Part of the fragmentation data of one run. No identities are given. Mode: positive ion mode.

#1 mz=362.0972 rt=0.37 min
203.052:100, 185.042:28, 127.036:19, 145.048:15, 261.027:14, 85.027:11, 219.014:10, 158.995:9, 97.026:8, 279.036:7, 191.038:7, 200.042:7, 189.007:6, 177.005:6, 146.021:6, 231.017:6, 155.026:5, 182.030:5, 237.027:5, 170.995:5, 207.016:5, 201.007:5

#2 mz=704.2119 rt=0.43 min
365.105:100, 362.096:11, 281.071:11, 366.110:10, 203.051:7, 185.043:7, 145.047:6, 127.039:4, 163.058:3, 191.038:2

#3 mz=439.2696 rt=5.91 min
153.054:100, 125.059:30, 251.200:14, 154.057:10, 233.190:8, 93.033:7, 111.043:7, 135.116:6, 121.102:5, 187.139:4, 149.128:4

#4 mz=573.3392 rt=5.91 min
573.338:100, 309.202:47, 287.125:26, 571.317:21, 310.206:9, 288.128:8, 285.107:5, 343.181:4

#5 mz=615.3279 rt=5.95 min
613.429:100, 251.201:19, 597.318:16, 251.082:8, 233.192:7, 283.108:7, 599.313:6, 598.321:6, 109.100:6, 565.294:5, 329.189:5, 269.210:5, 135.113:4, 252.204:4, 275.127:4, 231.102:4, 285.112:4, 215.101:3, 215.174:3, 257.116:3, 600.313:3, 157.103:3

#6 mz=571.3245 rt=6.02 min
571.327:100, 309.204:42, 285.109:24, 325.197:13, 310.202:6, 215.101:5, 327.219:5, 311.216:4

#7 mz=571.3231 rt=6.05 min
571.325:100, 309.203:37, 285.109:20, 251.203:13, 215.109:9, 310.207:7, 311.220:6, 233.190:4, 286.116:4, 269.210:4, 261.114:4, 547.325:3, 135.116:3, 291.192:3

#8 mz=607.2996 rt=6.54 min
571.326:100, 309.203:91, 607.299:29, 572.329:29, 310.207:25, 343.177:12, 251.199:8, 573.330:7, 605.282:5, 157.098:4, 227.106:4, 344.177:4, 233.185:4, 252.201:4, 285.106:4, 283.090:4, 325.171:4, 245.119:4, 129.066:4, 149.062:4

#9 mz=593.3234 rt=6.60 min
309.204:100, 557.345:32, 310.208:18, 593.317:13, 251.202:11, 343.177:10, 558.349:7, 345.177:7, 215.108:4, 245.118:4, 227.105:3

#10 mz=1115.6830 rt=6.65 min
531.331:100, 251.201:52, 269.210:48, 793.449:47, 532.333:32, 794.456:20, 1097.675:19, 1098.680:14, 287.223:12, 795.458:11, 270.214:11, 245.118:10, 305.231:9, 217.120:8, 252.204:8, 835.547:8, 227.106:7, 233.187:7, 1099.692:7, 549.346:6, 315.213:5, 95.083:4

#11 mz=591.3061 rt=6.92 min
555.329:100, 309.203:59, 556.333:42, 591.304:36, 310.207:11, 343.177:8, 229.121:5, 557.338:5, 345.175:4

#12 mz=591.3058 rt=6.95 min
555.330:100, 309.202:66, 556.329:33, 591.303:27, 310.207:13, 343.176:9, 557.339:9, 251.202:7, 325.163:5, 327.216:5, 558.345:3, 229.122:3, 149.058:3

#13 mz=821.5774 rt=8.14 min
251.200:100, 541.445:48, 523.435:40, 269.211:33, 803.562:26, 542.449:20, 804.569:18, 252.202:13, 109.104:12, 95.084:12, 233.188:12, 215.177:10, 199.111:8, 245.117:8, 151.110:7, 524.440:7, 135.119:7, 137.134:7, 541.396:5, 505.425:5, 205.185:5

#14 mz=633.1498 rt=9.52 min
633.149:100, 357.066:15, 356.069:10, 355.070:8, 223.063:7, 301.059:6, 224.063:5, 299.059:5, 287.005:5, 358.069:5, 285.009:4, 225.044:4, 300.062:4, 359.031:3, 360.024:3, 286.009:2, 227.037:2, 362.030:2, 372.103:2, 373.101:2, 359.072:2, 302.064:2

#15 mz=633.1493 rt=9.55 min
633.150:100, 357.067:14, 301.059:13, 356.068:11, 223.065:10, 355.068:10, 299.061:10, 225.040:8, 285.006:7, 300.071:6, 227.037:6, 361.026:5

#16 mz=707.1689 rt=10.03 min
707.169:100, 357.068:14, 356.070:9, 299.063:9, 355.070:8, 361.028:6, 223.062:6, 359.027:6, 301.061:5, 286.010:4, 287.006:4, 300.064:4, 225.058:4, 358.071:3, 285.014:3, 431.085:3, 224.066:3, 225.042:3, 149.044:2, 360.024:2, 373.101:2, 284.813:2

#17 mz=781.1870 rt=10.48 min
781.188:100, 184.072:17, 357.070:12, 356.071:11, 355.069:9, 299.063:8, 361.024:6, 359.030:6, 223.060:5, 372.100:5, 301.059:5, 360.026:5, 300.063:4, 286.011:4, 431.089:4, 358.069:3, 374.102:3, 225.061:3, 430.085:3, 225.040:3, 285.006:3, 429.086:3

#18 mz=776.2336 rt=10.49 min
355.070:100, 299.061:44, 356.071:36, 223.062:35, 359.027:31, 371.100:30, 285.011:23, 429.087:19, 184.075:16, 297.080:16, 281.050:12, 357.069:11, 445.120:11, 372.103:11, 167.056:10, 360.031:9, 300.066:9, 430.090:9, 373.092:8, 431.085:8, 341.020:8, 415.042:8

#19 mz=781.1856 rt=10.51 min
781.186:100, 184.073:27, 355.069:18, 357.066:16, 356.069:16, 223.064:10, 300.062:9, 373.099:8, 359.029:7, 358.069:7, 361.030:7, 430.089:6, 429.088:6, 299.067:5, 371.101:5, 659.597:4, 779.533:4, 73.049:4, 301.059:4

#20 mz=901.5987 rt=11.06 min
901.597:100, 899.141:3

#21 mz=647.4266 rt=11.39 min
647.423:100, 632.422:10, 423.261:9, 632.084:8, 632.759:6

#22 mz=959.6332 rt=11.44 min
959.637:100, 475.277:7, 649.417:6

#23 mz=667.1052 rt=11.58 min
667.106:100, 651.763:8, 651.432:4, 423.261:3, 664.462:3

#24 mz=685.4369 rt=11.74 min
685.437:100

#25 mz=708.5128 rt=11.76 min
607.391:100, 551.329:85, 663.454:81, 495.266:68, 552.331:48, 664.457:43, 608.398:40, 496.271:20, 439.202:11, 665.456:10, 553.334:8, 609.396:7, 686.118:7, 705.798:6, 440.212:6, 686.450:5, 705.465:4, 705.532:4, 497.273:4, 686.782:3, 607.292:3

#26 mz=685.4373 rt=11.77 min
685.437:100

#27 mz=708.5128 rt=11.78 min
607.394:100, 551.328:82, 663.454:73, 495.266:61, 608.395:48, 664.457:42, 496.271:28, 552.331:21, 439.205:12, 609.404:7, 686.450:6, 665.467:5, 705.476:4, 497.272:4, 706.474:4, 686.786:3, 553.323:3, 663.364:3, 666.465:3, 708.516:3

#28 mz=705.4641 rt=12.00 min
705.467:100, 690.467:6, 663.450:6, 607.393:5, 551.343:5

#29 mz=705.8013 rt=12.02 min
705.801:100, 551.337:6, 607.386:6, 423.270:4, 452.287:4, 591.371:4, 690.183:4

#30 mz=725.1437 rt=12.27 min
725.149:100, 685.436:55, 686.441:17, 709.805:8, 709.479:7

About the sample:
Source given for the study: food metagenome
MS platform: maXis
Extract: ethanol-water
Material: food
Method: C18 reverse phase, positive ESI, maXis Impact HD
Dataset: GFOP - Food - Plate1-26;28
